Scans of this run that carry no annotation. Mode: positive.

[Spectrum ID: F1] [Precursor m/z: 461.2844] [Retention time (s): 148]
      mass  abundance
---------------------
   394.189          3
   362.189          4
   361.194         21
   360.192         59
   348.190         15
   265.144          4
   264.141         19
   263.139        100
   251.142          4
   235.107          4
   229.158         15
   205.101          4
   198.132          3
   197.127         18
   196.109          3
   185.165          3
   170.134          4
   169.132         49
   166.077          4
   153.139          3
   126.056          3
    70.064         16

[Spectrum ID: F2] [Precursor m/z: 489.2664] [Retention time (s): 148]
      mass  abundance
---------------------
   446.199          7
   376.179         10
   344.174          7
   306.102          7
   263.137         22
   261.121         25
   245.124         48
   244.145          7
   242.140          6
   235.148          9
   233.128         22
   232.118         10
   230.161         12
   229.153        100
   217.128          7
   211.140         14
   183.147         10
   174.066          6
   136.074         22
   120.077          7
    71.070          7
    70.063          7

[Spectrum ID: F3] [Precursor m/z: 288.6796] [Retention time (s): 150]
      mass  abundance
---------------------
   284.182          8
   251.148         19
   239.134          8
   227.144          8
   224.156         36
   223.155         66
   217.065          8
   202.109          9
   200.192          8
   187.075         12
   183.078         10
   179.135         13
   178.134         66
   166.062         24
   145.049         19
   138.069          7
   134.069          8
   117.072          7
   116.069         43
   111.074         14
   110.073        100
    95.059         15

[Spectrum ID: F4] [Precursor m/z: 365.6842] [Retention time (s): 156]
      mass  abundance
---------------------
   318.061          5
   272.117          5
   245.166         17
   244.167         97
   226.154         17
   218.130          9
   217.133         37
   215.081          8
   209.129          9
   200.138          7
   193.104          5
   168.084         10
   167.080        100
   150.052          5
   147.110         29
   131.089          5
   130.084          8
   129.098          5
   111.054          5
   104.055          8
    84.042          6
    70.065         12

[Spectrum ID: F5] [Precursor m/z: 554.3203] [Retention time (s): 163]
      mass  abundance
---------------------
   552.286         32
   441.178          9
   439.206         19
   361.192         12
   360.188        100
   342.227         11
   327.214         14
   326.211         71
   305.322         10
   285.290         10
   264.141         10
   263.136         92
   261.095         11
   229.155         78
   213.126         13
   211.145         22
   201.113         16
   183.149          9
   126.054          9
    98.057         13
    86.094          9
    70.066          9

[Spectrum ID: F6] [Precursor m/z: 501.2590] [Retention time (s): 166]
      mass  abundance
---------------------
   387.213         10
   365.218         20
   362.189          9
   337.221         31
   329.188         10
   301.186         14
   284.139         13
   261.120         25
   252.132         15
   245.128         24
   233.120         15
   231.112         19
   230.111        100
   217.125         14
   213.088         29
   204.136          9
   183.149         59
   156.082         12
   155.084         24
   136.075          9
   120.078         10
    70.066         14

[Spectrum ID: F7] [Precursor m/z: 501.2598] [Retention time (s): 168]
      mass  abundance
---------------------
   408.173          7
   399.204          7
   390.180         11
   365.216         10
   338.217          9
   337.217         24
   301.190         15
   261.122         21
   252.134         10
   245.128         10
   240.169         19
   233.127         22
   231.112          8
   230.112        100
   217.134         25
   213.084         26
   204.140          7
   183.150         18
   155.080         27
   136.074         13
   127.087          7
    70.064          7

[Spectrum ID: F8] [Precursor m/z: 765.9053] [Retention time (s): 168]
      mass  abundance
---------------------
   594.325         11
   531.291          6
   530.296         17
   505.247          4
   377.219          4
   376.222         14
   365.208         15
   353.727          4
   337.217         13
   302.149         13
   284.136          5
   274.161          4
   261.120          5
   252.137          6
   233.121          4
   230.151         20
   229.154        100
   184.149          6
   183.146          5
   155.083         29
   127.087          9
   120.086          4

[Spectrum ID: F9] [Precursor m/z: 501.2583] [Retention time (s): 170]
      mass  abundance
---------------------
   365.214         17
   337.220         40
   329.174         15
   301.193         13
   261.126         16
   252.137         11
   245.127         23
   240.168         10
   233.132         17
   231.107         12
   230.111        100
   229.094         38
   217.126         12
   213.083         20
   211.087         10
   185.085          9
   184.075         25
   183.095         14
   155.083         17
   136.078         11
    86.094         11
    70.065         15

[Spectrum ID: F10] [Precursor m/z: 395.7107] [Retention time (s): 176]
      mass  abundance
---------------------
   290.155         13
   286.169         12
   261.120         41
   257.114         13
   246.137         19
   245.126         63
   234.129         18
   233.127         44
   229.151         36
   218.134         12
   217.134        100
   215.080         15
   205.137         11
   205.055         12
   155.079         34
   147.041         14
   137.075         20
   136.073         73
   127.088         13
   121.053         13
   120.080         38
    70.063         38

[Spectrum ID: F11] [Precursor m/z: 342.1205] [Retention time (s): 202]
      mass  abundance
---------------------
   342.117         17
   335.142          4
   328.108          9
   327.087          4
   310.309          5
   244.184          4
   240.090          5
   212.098         13
   211.084        100
   210.081         20
   207.077          5
   206.024          5
   199.084          7
   198.087          4
   197.068         10
   196.064          5
   182.080         16
   176.022          4
   173.083          7
   172.045          4
   171.035          4

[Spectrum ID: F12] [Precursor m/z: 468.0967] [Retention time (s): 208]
      mass  abundance
---------------------
   417.145          2
   412.277          4
   317.049          2
   291.041          3
   273.055          3
   265.061          2
   262.049          4
   253.041         13
   247.045        100
   244.170         15
   244.037          6
   242.156          3
   241.128          2
   225.067          7
   224.127          2
   219.015          4
   214.159          3
   213.166          3
   207.052          7
   188.079          2
   179.054          2
   116.073          2

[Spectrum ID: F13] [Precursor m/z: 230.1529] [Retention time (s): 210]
      mass  abundance
---------------------
   230.153         66
   228.138         24
   187.110          4
   186.090         15
   185.079         31
   184.077        100
   175.063          4
   173.083         11
   172.070         12
   171.018          6
   168.084          5
   163.012          5
   161.072          7
   160.071          9
   159.066         36
   158.069          4
   120.049          6

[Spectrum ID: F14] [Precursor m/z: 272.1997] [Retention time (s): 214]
      mass  abundance
---------------------
   272.199        100
   270.186         74
   238.041          7
   210.032          7
   198.087         19
   188.061          6
   187.084          7
   186.080          7
   185.082         24
   184.073         37
   183.060          6
   177.039          9
   175.060         12
   173.077         11
   172.074         15
   168.082         17
   160.071         17
   159.065         59
   157.077          6
   153.045          9
   145.059          6
   120.042          8

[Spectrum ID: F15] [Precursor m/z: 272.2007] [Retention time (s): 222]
      mass  abundance
---------------------
   272.199        100
   270.185         31
   225.074          3
   207.054          5
   200.101          3
   198.087          2
   197.083          5
   187.080          4
   186.089          4
   185.079         16
   184.074         43
   179.054          6
   178.041          6
   173.078          4
   172.072         23
   168.080          3
   160.071          5
   159.067         28
   158.057          5
   145.045          2
   120.045          3
   105.032          4

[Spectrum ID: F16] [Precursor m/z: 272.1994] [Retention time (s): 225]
      mass  abundance
---------------------
   272.200        100
   270.188         34
   229.137          3
   215.126          3
   214.101          3
   207.060          3
   198.091          4
   188.079          3
   187.093          4
   186.087          7
   185.082         15
   184.075         30
   183.061          3
   179.064          3
   174.083          5
   173.074          4
   172.072         25
   170.086          3
   168.078          4
   160.069          6
   159.066         53
   146.061          3

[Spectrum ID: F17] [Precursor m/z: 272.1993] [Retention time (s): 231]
      mass  abundance
---------------------
   272.199        100
   270.183         52
   215.116          2
   202.163          2
   200.108          2
   199.090          3
   198.092          4
   188.062          2
   186.088          2
   185.085         15
   184.074         37
   173.080          2
   172.076         17
   170.066          2
   168.082          6
   160.074          9
   159.067         38
   158.061          2
   146.059          2
   130.069          2
   126.066          2
   119.944          2

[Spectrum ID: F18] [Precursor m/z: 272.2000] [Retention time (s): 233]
      mass  abundance
---------------------
   272.199        100
   270.186         87
   250.039          3
   249.102          3
   212.107          2
   199.093          4
   198.086          3
   188.105          3
   186.087         13
   185.081         18
   184.075         29
   180.071          3
   175.060          3
   173.083          9
   172.072         28
   168.080          5
   162.045          2
   161.076          3
   160.074          9
   159.066         60
   158.053          2
   130.064          4

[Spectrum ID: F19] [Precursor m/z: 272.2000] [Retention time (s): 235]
      mass  abundance
---------------------
   272.198        100
   270.184         54
   256.082          2
   255.073          4
   198.085          3
   189.068          2
   187.083          2
   186.088          6
   185.080         11
   184.075         23
   183.060          1
   175.068          2
   174.074          2
   173.080          3
   172.074         17
   168.077          3
   160.066          4
   159.067         35
   156.095          2
   145.053          2
   139.044          2
   130.059          2

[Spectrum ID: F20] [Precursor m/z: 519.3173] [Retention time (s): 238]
      mass  abundance
---------------------
   482.188          5
   410.210          5
   381.763          6
   378.147          5
   372.147          5
   262.167          9
   261.164         17
   260.164        100
   258.184         11
   257.277          9
   257.175          6
   256.160          5
   214.126          5
   200.111          5
   192.104          7
   163.061          5
   152.076          4
    97.012          4

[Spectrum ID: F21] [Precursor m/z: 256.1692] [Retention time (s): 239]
      mass  abundance
---------------------
   256.170         29
   214.126         11
   200.093         12
   199.102          8
   186.059         55
   185.084         31
   184.077         62
   177.039         12
   175.064          9
   174.058         14
   173.085         14
   172.075         46
   170.069         11
   160.063         12
   159.067        100
   158.061         16
   144.042         13

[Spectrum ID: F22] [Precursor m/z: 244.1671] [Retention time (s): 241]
      mass  abundance
---------------------
   244.167        100
   242.279         10
   242.156          5
   221.872          9
   196.083          6
   187.058          6
   186.051         11
   185.075          7
   184.071          8
   181.068          5
   172.077         21
   168.077          5
   161.073          5
   159.068         42
   136.181          8

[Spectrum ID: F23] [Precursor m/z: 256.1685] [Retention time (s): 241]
      mass  abundance
---------------------
   256.165         87
   230.151         15
   228.135         17
   214.117         19
   202.209         12
   200.071         19
   199.093         15
   188.074         33
   186.083         31
   185.088         37
   184.076         31
   175.069         16
   174.058         16
   173.087         28
   172.866         12
   172.076         34
   168.078         25
   159.067        100
   158.053         12
   146.061         19
   120.035         12

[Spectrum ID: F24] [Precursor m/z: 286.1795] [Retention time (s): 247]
      mass  abundance
---------------------
   286.182        100
   284.194         21
   270.196         10
   212.106         10
   199.103         23
   198.090         78
   190.087         10
   188.066         18
   185.081         14
   184.074         39
   183.067         13
   182.087         12
   176.076         18
   175.061         62
   172.073         24
   162.056         18
   160.071         19
   159.072         28
   155.071         12
   146.058          9
   144.042         14
   105.045         11

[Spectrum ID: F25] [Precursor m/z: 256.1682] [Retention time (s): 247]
      mass  abundance
---------------------
   256.169         86
   214.117          5
   202.082          7
   200.075          7
   199.098         10
   198.094         15
   186.061         16
   185.081         37
   184.980          4
   184.074         43
   182.096          9
   175.065         12
   173.079         11
   172.076         33
   171.069          7
   170.053          7
   168.075         15
   167.077          6
   160.079         10
   159.067        100
   139.873          5
   131.067          6

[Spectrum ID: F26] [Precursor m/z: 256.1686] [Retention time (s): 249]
      mass  abundance
---------------------
   256.169         18
   216.137          4
   211.087          3
   209.073          3
   202.082          6
   200.066          3
   199.057          4
   198.100          5
   186.079          3
   185.077         10
   184.073         31
   175.063         11
   174.083          3
   173.077         12
   172.074         39
   168.080          8
   160.076          4
   159.066        100
   155.070          3
   145.052          4
   120.056          3
   105.039          3

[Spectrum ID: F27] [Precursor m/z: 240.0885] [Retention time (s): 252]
      mass  abundance
---------------------
   227.077          5
   225.064          8
   208.056         10
   207.050          8
   196.091          8
   195.082         12
   194.083        100
   193.077         26
   180.065         27
   179.058         19

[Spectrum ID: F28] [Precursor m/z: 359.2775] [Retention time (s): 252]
      mass  abundance
---------------------
   286.238          5
   284.117          4
   278.111          6
   261.168         29
   260.163        100
   258.185         26
   253.052          5
   222.080          6
   213.045          5
   188.070          5
   186.056          7
   175.060          9
   135.104          7
   107.080          9
    85.027         10

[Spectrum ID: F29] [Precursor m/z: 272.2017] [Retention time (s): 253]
      mass  abundance
---------------------
   272.201        100
   270.185         38
   214.118          1
   199.093          1
   198.087          3
   186.088          6
   185.080         15
   184.074         21
   183.062          1
   173.080          2
   172.074         16
   168.081          3
   160.071          6
   159.066         34
   158.056          1
   145.047          1
   130.067          1

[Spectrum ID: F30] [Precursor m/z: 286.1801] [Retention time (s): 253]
      mass  abundance
---------------------
   286.177        100
   284.196         40
   212.104         16
   202.081         27
   199.102         14
   198.089         65
   188.066         16
   186.088         45
   185.079         31
   184.072         58
   183.061         32
   176.069         17
   175.061         54
   172.080         32
   171.085         11
   170.061         11
   162.055         21
   160.073         17
   159.064         98
   158.061         21
   130.063         20
   129.068         11

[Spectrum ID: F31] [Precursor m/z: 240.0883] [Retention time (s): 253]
      mass  abundance
---------------------
   228.028          5
   226.068         12
   225.063          9
   222.071          4
   212.054          7
   208.051          8
   207.056         10
   197.065         11
   195.092         12
   194.083        100
   193.077         35
   185.083          6
   181.073          6
   180.067         24
   179.060         19
   168.080          6
   155.062          6
    91.048          5

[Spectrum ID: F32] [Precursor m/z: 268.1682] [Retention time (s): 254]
      mass  abundance
---------------------
   214.115          2
   200.103          3
   199.098          4
   198.090         10
   186.092         15
   185.081         50
   184.074        100
   183.063          3
   173.084          3
   172.074         25
   168.080         18
   159.067         32

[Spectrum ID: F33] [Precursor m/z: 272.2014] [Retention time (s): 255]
      mass  abundance
---------------------
   272.200        100
   270.184         36
   199.094          1
   198.088          2
   186.086          5
   185.080         12
   184.075         20
   175.062          1
   173.079          4
   172.073         17
   169.084          1
   168.078          3
   160.071          6
   159.067         32
   158.058          1

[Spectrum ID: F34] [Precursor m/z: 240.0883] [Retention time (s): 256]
      mass  abundance
---------------------
   227.073          8
   226.067         19
   223.079          3
   222.080          4
   212.082          5
   208.048          6
   207.053          7
   197.068         10
   196.162          3
   196.091          4
   195.087         17
   194.084        100
   193.074         38
   184.057          3
   180.070         29
   179.065          4
   166.064          9

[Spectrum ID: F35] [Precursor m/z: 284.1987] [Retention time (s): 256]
      mass  abundance
---------------------
   284.202         78
   267.321         15
   229.127         14
   202.090         16
   199.088         14
   198.091         84
   196.064         31
   188.070         24
   186.058         24
   185.083         27
   184.076        100
   183.066         22
   180.079         14
   176.073         24
   174.054         21
   172.074         39
   160.076         13
   159.066         69
   158.056         15
   154.071         15
   143.079         16
   132.039         22

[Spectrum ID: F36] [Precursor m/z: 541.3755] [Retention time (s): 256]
      mass  abundance
---------------------
   517.090          2
   490.269          2
   273.198          9
   272.196         68
   271.184         24
   270.183        100
   237.244          3
   185.083          5

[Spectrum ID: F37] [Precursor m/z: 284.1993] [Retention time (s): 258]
      mass  abundance
---------------------
   284.199         53
   267.135         12
   240.140         18
   226.127         19
   212.113         15
   208.106         14
   202.089         15
   200.102         10
   199.093         16
   198.092         69
   188.069         21
   186.057         80
   184.072        100
   183.069         17
   174.046         12
   173.075         12
   172.071         46
   170.074         10
   160.072         17
   159.067         51
   158.060         46
   146.058         22

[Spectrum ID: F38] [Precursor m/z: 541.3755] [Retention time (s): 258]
      mass  abundance
---------------------
   313.846          2
   273.206         11
   272.202         66
   271.188         13
   270.185        100
   184.071          3

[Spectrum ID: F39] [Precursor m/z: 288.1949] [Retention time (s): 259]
      mass  abundance
---------------------
   288.195        100
   286.181         45
   285.205          4
   242.155          3
   226.123          3
   200.103          4
   199.094          8
   198.091         22
   188.068          6
   186.079          6
   185.080          5
   184.076         14
   183.071          5
   175.060         18
   172.079          8
   162.054          9
   160.071          7
   159.067         46
   158.065          7
   147.070          3
   146.059          6
   130.071          3

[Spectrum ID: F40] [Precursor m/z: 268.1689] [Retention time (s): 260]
      mass  abundance
---------------------
   268.169          4
   210.090          4
   198.091         13
   186.091         18
   185.082         59
   184.075        100
   183.068          4
   173.081          5
   172.074         22
   168.080         20
   159.067         41
   158.060          3

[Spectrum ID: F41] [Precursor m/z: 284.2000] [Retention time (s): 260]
      mass  abundance
---------------------
   284.203         43
   268.172         12
   240.135          7
   226.122         12
   199.098         13
   198.091        100
   186.054         21
   185.079         17
   184.075         53
   183.063         39
   182.096          7
   175.062         18
   174.051         13
   172.074         44
   171.069          9
   162.056         20
   160.070         12
   159.067         54
   158.055         11
   146.058          7
   132.076          8
   130.069         12

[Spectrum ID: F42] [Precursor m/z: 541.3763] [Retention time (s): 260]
      mass  abundance
---------------------
   273.203         10
   272.199         83
   271.188         17
   270.185        100
   268.165          2

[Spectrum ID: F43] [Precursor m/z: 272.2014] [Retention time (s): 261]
      mass  abundance
---------------------
   272.202        100
   270.186         36
   199.096          1
   198.090          3
   186.089          6
   185.082         15
   184.076         21
   183.067          1
   173.080          4
   172.075         16
   168.079          4
   160.071          6
   159.068         32
   158.057          1
   130.065          1

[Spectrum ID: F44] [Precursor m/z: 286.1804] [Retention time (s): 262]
      mass  abundance
---------------------
   286.179        100
   284.199         19
   240.139          8
   226.123         10
   213.108          5
   202.087          6
   199.096         13
   198.090         80
   186.079          8
   185.084         18
   184.075         54
   183.066         17
   176.068          7
   175.061         20
   174.055          8
   172.073         35
   162.053         28
   160.070          8
   159.067         49
   158.060         23
   146.056          7
   130.062          6

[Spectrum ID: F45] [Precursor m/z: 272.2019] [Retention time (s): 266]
      mass  abundance
---------------------
   272.201        100
   270.185         33
   198.090          2
   187.093          1
   186.089          6
   185.081         16
   184.075         25
   175.062          1
   173.080          3
   172.075         19
   169.084          1
   168.080          4
   160.072          5
   159.068         31
   158.058          1
   130.064          1

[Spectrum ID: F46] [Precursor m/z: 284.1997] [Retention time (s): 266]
      mass  abundance
---------------------
   284.199        100
   242.139          4
   226.126          4
   214.079         10
   212.100          7
   202.079          4
   201.083          5
   199.090         10
   198.090         22
   188.065          4
   186.054         21
   185.084         14
   184.073         33
   175.059         22
   173.074          6
   172.074         30
   168.088          4
   160.073          8
   159.066         48
   158.059          4
   147.064          6
   146.057          8

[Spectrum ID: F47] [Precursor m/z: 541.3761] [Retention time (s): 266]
      mass  abundance
---------------------
   404.882          2
   273.202          9
   272.199         64
   271.187         19
   270.185        100
   185.083          3
   184.070          4

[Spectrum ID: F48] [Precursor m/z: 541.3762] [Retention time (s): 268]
      mass  abundance
---------------------
   273.203          8
   272.201         68
   271.188         15
   270.187        100
   185.083          2

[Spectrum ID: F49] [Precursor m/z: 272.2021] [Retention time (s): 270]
      mass  abundance
---------------------
   272.201        100
   270.186         13
   198.092          1
   186.087          3
   185.081          5
   184.075          9
   173.080          3
   172.075         15
   168.080          2
   160.070          3
   159.068         29
   158.060          1
   130.063          1

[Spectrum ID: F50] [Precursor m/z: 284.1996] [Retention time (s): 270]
      mass  abundance
---------------------
   284.200        100
   268.062          7
   240.140          7
   219.061          7
   212.125         10
   211.096          9
   202.081         11
   198.087         19
   196.109          9
   188.065         18
   186.075          8
   185.082         27
   184.074         38
   183.069          8
   175.059         50
   174.062         14
   173.075         10
   172.075         10
   162.050         19
   159.067         91
   147.884          8
   146.122          8

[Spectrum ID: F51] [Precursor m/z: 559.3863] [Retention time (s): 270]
      mass  abundance
---------------------
   472.578          6
   399.462          7
   337.095          5
   298.202          5
   289.194         20
   288.195        100
   286.204         12
   274.215          7
   273.203         41
   272.198         94
   271.184         16
   271.014          6
   270.187         46
   258.280          5
   225.102          5
   187.101          5
   184.079          4
   159.064          4

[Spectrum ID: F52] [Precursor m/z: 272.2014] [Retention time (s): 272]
      mass  abundance
---------------------
   272.201        100
   270.185         22
   200.099          1
   199.100          1
   198.089          2
   188.069          1
   186.089          4
   185.079          9
   184.074         18
   175.063          3
   173.079          4
   172.074         14
   168.080          2
   160.072          4
   159.067         31
   158.057          2
   145.049          1

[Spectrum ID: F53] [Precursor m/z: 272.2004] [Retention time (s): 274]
      mass  abundance
---------------------
   272.201        100
   270.185         37
   254.027          1
   201.077          1
   199.094          2
   198.094          1
   187.063          1
   186.085          7
   185.084         14
   184.074         17
   175.061          7
   173.085          5
   172.076         10
   169.082          1
   168.076          3
   160.074          6
   159.067         28
   156.080          1
   154.064          1
   146.063          2
   130.065          1
   122.972          1

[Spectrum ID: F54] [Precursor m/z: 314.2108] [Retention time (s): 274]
      mass  abundance
---------------------
   314.213        100
   296.332         11
   260.077          8
   216.096         13
   211.097          8
   201.132         11
   199.094         19
   196.053         12
   189.078         16
   188.071         40
   185.079         19
   184.075         30
   176.066         11
   175.062         38
   174.053         15
   173.079         15
   172.074         34
   169.099         10
   162.053         15
   160.076          8
   159.071         21
   146.061         20

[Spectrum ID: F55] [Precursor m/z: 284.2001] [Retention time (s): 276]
      mass  abundance
---------------------
   284.200        100
   244.168          7
   240.072         11
   216.099          5
   213.120          5
   212.107          9
   199.098          7
   198.099         11
   193.113          6
   188.079         18
   186.055         69
   185.078         20
   184.076         53
   175.059         35
   174.087         10
   173.081          6
   172.074         38
   160.070         11
   159.071         39
   156.080          6
   147.068         10
   146.058         25

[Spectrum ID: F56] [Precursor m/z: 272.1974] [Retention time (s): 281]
      mass  abundance
---------------------
   272.200        100
   270.183         32
   246.213          4
   203.088          5
   201.083          3
   188.061          4
   186.066          4
   185.084         10
   184.073         21
   175.060         35
   174.070          4
   172.076         13
   159.066         39
   156.080          5
   147.071          3

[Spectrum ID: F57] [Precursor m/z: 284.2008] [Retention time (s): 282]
      mass  abundance
---------------------
   284.198        100
   202.083          2
   200.074          2
   198.086          7
   189.077          2
   188.065          4
   186.063         23
   185.081         13
   184.075         33
   176.063          2
   175.063          7
   174.053          3
   173.081          3
   172.074         16
   168.080          7
   167.090          2
   160.072          4
   159.068         20
   152.903          2
   147.064          3
   146.061          6
   114.970          2

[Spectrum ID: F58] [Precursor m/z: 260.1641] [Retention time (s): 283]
      mass  abundance
---------------------
   260.161        100
   258.180          5
   189.077          7
   188.073         16
   187.102          4
   186.082          4
   175.062         36
   163.060          3
   161.040          7
   160.079          3
   158.053          4
   149.042          3
   147.061          6
   146.057          3

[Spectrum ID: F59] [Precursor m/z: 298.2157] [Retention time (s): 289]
      mass  abundance
---------------------
   298.216        100
   296.200         25
   242.153          4
   228.135          3
   224.100          6
   211.106          3
   210.089          6
   209.073          2
   201.068          3
   198.095          7
   196.079          5
   186.087          9
   185.081          6
   184.075         23
   173.078         10
   172.074         33
   168.078          6
   160.071          7
   159.068         30
   158.053          2
   146.060          4
   142.958          2

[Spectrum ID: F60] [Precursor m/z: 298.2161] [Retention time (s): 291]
      mass  abundance
---------------------
   298.216        100
   296.201         24
   214.117          2
   211.103          3
   210.097          2
   199.098          2
   198.093          6
   186.087          8
   185.082         18
   184.075         37
   183.061          7
   182.096          2
   176.076          2
   174.083          2
   173.076          6
   172.075         19
   169.074          2
   168.088          3
   160.066          5
   159.067         28
   154.064          2
   143.064          3

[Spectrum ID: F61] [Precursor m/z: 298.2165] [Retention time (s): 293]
      mass  abundance
---------------------
   298.216        100
   296.197          9
   224.109          2
   214.120          2
   212.107          3
   211.097          3
   210.089          9
   198.092          5
   196.068          2
   187.093          3
   186.088          8
   185.081         21
   184.076         39
   183.068          2
   173.087          2
   172.075         21
   170.060          2
   168.076          4
   160.069          2
   159.067         40
   158.059          2
   145.054          2

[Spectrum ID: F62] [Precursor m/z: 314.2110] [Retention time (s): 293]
      mass  abundance
---------------------
   314.213        100
   312.229         62
   296.328         12
   240.140          7
   226.121          6
   202.086          7
   198.092         20
   188.067         18
   186.077          9
   185.077         11
   184.075         22
   183.069          6
   175.061         24
   174.055         11
   173.077          9
   172.075         15
   162.053          9
   160.075          7
   159.068         48
   158.055         10
   147.064          6
   146.056         13

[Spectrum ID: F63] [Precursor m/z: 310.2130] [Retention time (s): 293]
      mass  abundance
---------------------
   310.214        100
   301.735         15
   296.334         17
   228.135          9
   225.112         10
   224.099         10
   214.136         10
   212.112         14
   211.098          8
   210.094          9
   209.073         10
   200.111          9
   199.099          9
   198.093         16
   185.081         19
   184.079         31
   175.077         10
   173.087         15
   172.071         62
   171.052         11
   159.066         22
   156.080          8

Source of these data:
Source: Pseudomonas aeruginosa
Acquired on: microTOF LC
Preparation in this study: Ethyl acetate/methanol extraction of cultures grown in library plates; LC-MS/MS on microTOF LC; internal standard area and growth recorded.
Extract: ethyl acetate/methanol
Genotype: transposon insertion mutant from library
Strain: PA14
Project: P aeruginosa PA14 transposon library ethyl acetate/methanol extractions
